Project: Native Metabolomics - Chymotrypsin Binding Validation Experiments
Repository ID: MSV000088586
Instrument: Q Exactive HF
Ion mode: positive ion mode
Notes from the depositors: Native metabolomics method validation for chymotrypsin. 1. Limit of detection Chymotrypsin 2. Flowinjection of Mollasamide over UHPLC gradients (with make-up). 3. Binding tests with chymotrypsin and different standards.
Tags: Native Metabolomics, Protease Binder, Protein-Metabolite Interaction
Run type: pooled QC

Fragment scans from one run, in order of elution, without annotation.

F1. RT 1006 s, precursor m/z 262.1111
73.0475,"42"
91.0580,"62"
111.9551,"2"
113.9839,"2"
134.0276,"3"
219.7912,"8"
221.0857,"8"
239.0671,"4"
239.0952,"100"

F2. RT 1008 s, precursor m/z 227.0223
91.0578,"85"
93.0786,"97"
101.9546,"100"
112.8747,"85"

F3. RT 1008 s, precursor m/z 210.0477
93.0546,"40"
117.8759,"37"
194.9920,"32"
210.0487,"100"

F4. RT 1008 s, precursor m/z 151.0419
56.9918,"29"
63.9929,"29"
75.0445,"33"
93.0543,"43"
95.0862,"78"
100.9362,"47"
109.0647,"57"
109.1018,"63"
151.0426,"100"

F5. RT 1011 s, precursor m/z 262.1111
73.0475,"39"
91.0579,"66"
114.0738,"3"
219.7875,"9"
221.0846,"12"
229.8757,"2"
239.0953,"100"
239.1158,"2"

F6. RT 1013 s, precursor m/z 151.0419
61.9058,"43"
73.0474,"53"
75.0270,"46"
76.9744,"47"
81.0704,"73"
93.0546,"89"
95.0863,"94"
109.0653,"66"
109.1013,"58"
123.0805,"80"
151.0419,"100"

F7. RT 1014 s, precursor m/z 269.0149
73.0474,"48"
91.0576,"64"
226.7850,"25"
229.0036,"23"
254.9613,"54"
266.9985,"100"

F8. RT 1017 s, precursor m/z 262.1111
73.0475,"35"
91.0580,"49"
219.7851,"6"
221.0834,"11"
239.0541,"2"
239.0953,"100"

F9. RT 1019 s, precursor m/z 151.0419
67.0548,"37"
75.0441,"48"
80.9432,"26"
81.0706,"51"
91.0578,"31"
95.0863,"76"
109.0655,"64"
109.1015,"37"
151.0417,"100"

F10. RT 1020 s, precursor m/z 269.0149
73.0473,"58"
91.0577,"86"
117.0538,"21"
253.9544,"28"
254.9611,"70"
266.9976,"100"

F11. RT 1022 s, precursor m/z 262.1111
73.0475,"39"
86.0364,"2"
91.0580,"56"
221.0852,"8"
239.0671,"3"
239.0953,"100"
239.1159,"2"

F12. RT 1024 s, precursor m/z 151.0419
73.0475,"43"
91.0583,"72"
93.0550,"54"
95.0862,"100"
109.0656,"46"
109.1015,"58"
151.0423,"82"

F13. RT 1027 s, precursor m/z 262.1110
73.0475,"36"
91.0580,"67"
114.0735,"4"
114.8614,"2"
119.1193,"2"
119.8604,"2"
132.8426,"2"
132.8559,"2"
136.9527,"2"
221.0844,"10"
239.0952,"100"

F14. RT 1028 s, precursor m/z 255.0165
73.0474,"76"
91.0577,"100"
224.2593,"41"
230.9991,"52"
253.0052,"30"

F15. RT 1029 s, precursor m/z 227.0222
56.8025,"58"
65.7266,"71"
69.4228,"65"
75.8361,"78"
86.0971,"77"
151.6624,"64"
222.3504,"88"
222.3713,"100"

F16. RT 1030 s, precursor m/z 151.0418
63.0714,"27"
64.9170,"27"
73.0476,"42"
75.0441,"31"
81.0705,"59"
91.0580,"40"
93.0551,"41"
95.0340,"28"
95.0861,"73"
105.0704,"34"
109.0654,"50"
109.1014,"61"
151.0422,"100"

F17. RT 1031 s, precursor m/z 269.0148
73.0472,"45"
91.0576,"51"
93.0546,"17"
101.0013,"14"
145.1412,"13"
189.0127,"15"
220.2762,"15"
242.9469,"15"
253.9541,"17"
254.9617,"64"
266.9979,"100"

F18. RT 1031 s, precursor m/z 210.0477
56.9106,"38"
73.0479,"38"
81.9395,"40"
91.0582,"47"
93.0550,"58"
156.0344,"40"
210.0491,"100"

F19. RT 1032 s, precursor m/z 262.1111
73.0474,"38"
91.0579,"57"
109.9979,"2"
221.0841,"12"
224.2084,"3"
239.0671,"4"
239.0951,"100"

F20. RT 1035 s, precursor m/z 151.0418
73.0475,"36"
77.0235,"32"
81.0706,"53"
93.0372,"31"
93.0546,"54"
95.0861,"62"
100.9359,"44"
109.1019,"43"
151.0422,"100"

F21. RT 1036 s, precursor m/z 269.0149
73.0472,"40"
85.1161,"13"
91.0577,"45"
93.0546,"17"
136.9618,"13"
242.0901,"13"
254.9621,"70"
266.9984,"100"

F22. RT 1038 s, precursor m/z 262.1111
73.0475,"35"
91.0580,"55"
114.0739,"2"
172.8537,"2"
208.7829,"3"
221.0846,"8"
224.2008,"4"
239.0952,"100"

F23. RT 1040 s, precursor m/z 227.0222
96.8904,"100"
104.0519,"83"
225.0411,"93"

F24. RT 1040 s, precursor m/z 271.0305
143.0034,"22"
224.2072,"27"
230.9963,"25"
252.2925,"21"
254.9630,"47"
268.9763,"100"

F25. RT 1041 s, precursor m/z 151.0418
73.0475,"35"
75.0440,"27"
81.0705,"35"
91.0579,"54"
93.0371,"19"
93.0551,"27"
95.0860,"32"
100.9360,"42"
105.0704,"23"
109.0651,"37"
151.0409,"100"

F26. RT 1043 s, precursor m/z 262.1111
73.0475,"41"
91.0580,"69"
116.0535,"3"
217.9490,"3"
221.0852,"11"
239.0952,"100"

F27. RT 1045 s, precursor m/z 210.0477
73.0478,"22"
91.0578,"27"
93.0545,"23"
129.8733,"21"
168.1703,"23"
210.0476,"100"

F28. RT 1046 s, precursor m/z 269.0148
61.0613,"12"
73.0472,"26"
86.8995,"12"
91.0580,"56"
91.0634,"11"
93.0545,"12"
152.1915,"12"
230.9989,"27"
253.9544,"17"
254.9612,"44"
266.9977,"100"

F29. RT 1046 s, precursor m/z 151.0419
73.0476,"45"
81.0705,"55"
91.0580,"65"
93.0549,"39"
95.0339,"35"
95.0861,"64"
100.9361,"59"
109.0656,"55"
130.8723,"30"
151.0418,"100"

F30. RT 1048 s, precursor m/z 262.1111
73.0475,"37"
91.0580,"52"
221.0846,"9"
223.0628,"3"
239.0672,"4"
239.0953,"100"

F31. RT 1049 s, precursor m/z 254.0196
61.9321,"13"
73.0473,"57"
74.0468,"18"
91.0581,"100"
92.0574,"20"
94.8677,"16"
138.0854,"17"
162.0647,"15"
226.0446,"25"
229.0003,"28"
230.0022,"72"
230.0353,"16"
252.0043,"23"

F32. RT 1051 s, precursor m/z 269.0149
53.9282,"11"
73.0472,"36"
91.0577,"38"
135.9840,"10"
230.9982,"17"
254.9621,"42"
266.9982,"100"

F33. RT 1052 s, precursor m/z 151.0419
73.0471,"52"
75.0441,"48"
91.0580,"96"
93.0545,"61"
95.0859,"100"
100.9362,"58"
109.0651,"58"
123.0802,"46"
137.9973,"43"
151.0415,"89"

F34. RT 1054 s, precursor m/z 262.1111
73.0474,"37"
91.0579,"62"
101.0185,"2"
219.9291,"5"
219.9536,"5"
221.0845,"9"
239.0671,"3"
239.0952,"100"

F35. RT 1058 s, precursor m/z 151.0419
70.0024,"21"
73.0476,"26"
75.0442,"33"
81.0709,"49"
91.0580,"37"
93.0547,"66"
95.0860,"42"
100.9360,"30"
109.0655,"35"
109.1016,"42"
151.0425,"100"

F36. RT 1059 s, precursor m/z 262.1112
73.0476,"35"
79.9340,"2"
91.0580,"62"
150.8474,"2"
197.8974,"2"
220.7992,"5"
221.0850,"9"
239.0952,"100"

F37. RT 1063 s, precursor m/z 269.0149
65.0828,"14"
70.8985,"14"
73.0473,"43"
90.8696,"14"
91.0574,"46"
93.0546,"16"
224.2044,"33"
229.0028,"18"
254.9621,"59"
266.9981,"100"

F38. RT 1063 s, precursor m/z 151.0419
73.0474,"57"
75.0445,"67"
91.0582,"65"
93.0546,"56"
95.0858,"91"
100.9359,"95"
109.0653,"73"
109.1014,"70"
151.0420,"100"

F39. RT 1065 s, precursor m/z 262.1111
73.0475,"34"
76.0306,"2"
91.0580,"65"
114.0743,"2"
119.0699,"2"
221.0844,"8"
224.2127,"2"
239.0671,"3"
239.0952,"100"
239.1163,"2"

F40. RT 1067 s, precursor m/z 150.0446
53.9406,"18"
73.0476,"38"
73.9808,"19"
74.0468,"31"
74.0510,"19"
75.0267,"31"
91.0580,"52"
92.0572,"35"
93.0370,"33"
150.0458,"100"

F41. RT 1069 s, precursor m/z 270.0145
224.2062,"100"
267.9988,"61"

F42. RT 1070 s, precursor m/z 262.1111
73.0475,"33"
91.0579,"53"
114.0735,"2"
221.0845,"9"
221.9430,"2"
221.9633,"2"
239.0952,"100"

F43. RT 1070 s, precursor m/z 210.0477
91.0580,"50"
137.0454,"22"
171.1688,"24"
210.0490,"100"

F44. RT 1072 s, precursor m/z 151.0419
73.0475,"50"
75.0263,"31"
91.0574,"32"
93.0374,"29"
93.0548,"50"
95.0858,"56"
96.1295,"26"
100.9359,"64"
109.0656,"38"
109.1017,"36"
151.0418,"100"

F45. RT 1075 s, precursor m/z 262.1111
60.9211,"2"
73.0475,"32"
91.0579,"56"
151.1068,"2"
221.0842,"8"
223.0641,"2"
239.0953,"100"

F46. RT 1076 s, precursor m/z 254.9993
51.0180,"18"
73.0476,"55"
91.0579,"100"
93.0552,"19"
165.8093,"19"
224.2022,"28"
229.0008,"32"
230.9997,"43"

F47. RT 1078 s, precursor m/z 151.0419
57.0705,"37"
73.0474,"43"
75.0271,"45"
75.0444,"36"
81.0708,"48"
91.0579,"62"
93.0372,"45"
93.0546,"58"
95.0861,"92"
100.9365,"40"
109.0650,"57"
109.1016,"41"
125.0421,"36"
151.0419,"100"

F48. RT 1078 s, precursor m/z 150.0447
73.0476,"19"
74.0469,"20"
75.0266,"28"
76.0263,"27"
85.9872,"16"
89.9391,"17"
91.0576,"50"
92.0570,"35"
93.0374,"34"
94.0365,"19"
96.0984,"17"
109.0766,"19"
150.0452,"100"
